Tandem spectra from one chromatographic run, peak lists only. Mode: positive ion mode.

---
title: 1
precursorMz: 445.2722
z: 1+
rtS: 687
mz: [62.9275,197.2068,199.0596,363.2113,367.6537,377.0777,385.1750,397.4836,445.2713]
intensity: [0.06,0.04,0.04,0.05,0.04,0.04,0.22,0.04,1.00]

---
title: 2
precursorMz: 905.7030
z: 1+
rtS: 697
mz: [73.9121,112.9972,124.8801,158.8663,178.9856,188.0145,214.0217,237.7348,400.3069,433.4438,635.5828,905.6985]
intensity: [0.01,0.01,0.01,0.01,0.01,0.01,0.01,0.01,0.02,0.01,0.01,1.00]

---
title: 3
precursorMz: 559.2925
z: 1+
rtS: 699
mz: [559.2908]
intensity: [1.00]

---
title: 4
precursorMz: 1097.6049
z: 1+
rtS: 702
mz: [59.9312,76.8884,136.9571,196.8529,208.7537,280.2487,290.1367,398.1345,515.1724,559.2916,560.2938,561.2968,571.1199,642.5337,699.3617,803.1802,808.3655]
intensity: [0.03,0.04,0.04,0.04,0.04,0.04,0.03,0.04,0.03,0.54,1.00,0.51,0.04,0.03,0.06,0.05,0.04]

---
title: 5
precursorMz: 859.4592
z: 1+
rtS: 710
mz: [58.9712,89.0589,149.0198,157.0641,169.0247,188.1036,257.8031,270.9839,288.9955,296.0478,301.2101,321.1776,325.2266,329.0251,474.3173,481.3078,517.8031,583.2478,584.2500,603.2167,604.2182,788.5856]
intensity: [0.01,0.01,0.02,0.01,0.01,0.01,0.01,0.16,0.03,0.01,0.06,0.12,0.01,0.11,0.01,0.02,0.02,1.00,0.09,0.38,0.05,0.02]

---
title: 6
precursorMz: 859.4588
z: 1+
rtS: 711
mz: [87.9066,124.9985,169.0246,175.1615,270.9839,288.9930,293.9812,301.2099,302.2123,321.1777,323.0372,329.0259,481.3100,492.5555,527.2912,583.2474,584.2504,603.2160,604.2148,631.3263,634.4444,737.1563]
intensity: [0.01,0.03,0.01,0.01,0.18,0.03,0.01,0.05,0.02,0.14,0.01,0.12,0.01,0.02,0.01,1.00,0.09,0.44,0.04,0.01,0.01,0.01]

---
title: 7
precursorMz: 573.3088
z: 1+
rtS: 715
mz: [52.0345,64.0464,88.9981,128.0687,130.8390,183.9225,188.1129,191.7978,196.0273,218.2600,236.0911,255.2827,303.1308,307.1923,311.2537,391.2195,403.7358,533.1689,565.7288,571.1899,573.3062]
intensity: [0.01,0.01,0.01,0.01,0.01,0.01,0.01,0.01,0.01,0.01,0.01,0.01,0.01,0.01,0.04,0.34,0.01,0.01,0.02,0.01,1.00]

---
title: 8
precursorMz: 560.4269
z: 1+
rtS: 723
mz: [83.9529,106.0551,125.0470,125.1178,125.9385,138.9147,152.1937,170.0633,180.9225,194.9691,303.2390,320.2162,330.3061,358.9966,359.0316,403.0367,510.5653,540.5853,560.4245]
intensity: [0.02,0.02,0.02,0.02,0.02,0.02,0.02,0.02,0.02,0.02,0.02,0.13,0.02,0.02,0.02,0.02,0.02,0.02,1.00]

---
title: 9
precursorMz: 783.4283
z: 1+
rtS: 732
mz: [230.9902,270.9843,273.1783,274.1807,288.9946,307.2218,329.0264,533.2341,555.2172,556.2201,723.4971,783.4241]
intensity: [0.01,0.10,0.09,0.01,0.02,0.01,0.05,0.01,1.00,0.19,0.01,0.47]

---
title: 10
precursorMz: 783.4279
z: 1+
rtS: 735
mz: [230.9911,270.9841,273.1784,274.1809,288.9951,329.0253,453.2811,555.2170,556.2202,557.2184,783.4237]
intensity: [0.01,0.11,0.10,0.01,0.02,0.05,0.02,1.00,0.25,0.05,0.44]

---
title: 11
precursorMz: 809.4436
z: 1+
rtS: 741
mz: [56.9390,88.8711,128.0852,184.8223,214.7490,230.9928,270.9841,273.1793,288.9937,299.1924,307.0316,322.9284,329.0254,335.2160,423.9777,438.9033,472.1575,555.2169,556.2173,581.2324,582.2288,809.4388]
intensity: [0.01,0.02,0.01,0.01,0.01,0.01,0.16,0.06,0.03,0.09,0.01,0.01,0.10,0.01,0.01,0.01,0.01,1.00,0.07,0.54,0.04,0.73]

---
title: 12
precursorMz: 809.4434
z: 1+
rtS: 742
mz: [119.0109,142.0198,152.8390,230.9930,270.9841,273.1788,274.1824,288.9961,299.1933,323.0400,329.0252,453.2755,555.2170,556.2211,581.2325,581.3099,582.2350,809.4384]
intensity: [0.01,0.01,0.01,0.02,0.16,0.07,0.02,0.03,0.09,0.02,0.10,0.02,1.00,0.14,0.58,0.02,0.09,0.72]

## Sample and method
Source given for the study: environmental samples
Mass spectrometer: LTQ Orbitrap Elite
Material: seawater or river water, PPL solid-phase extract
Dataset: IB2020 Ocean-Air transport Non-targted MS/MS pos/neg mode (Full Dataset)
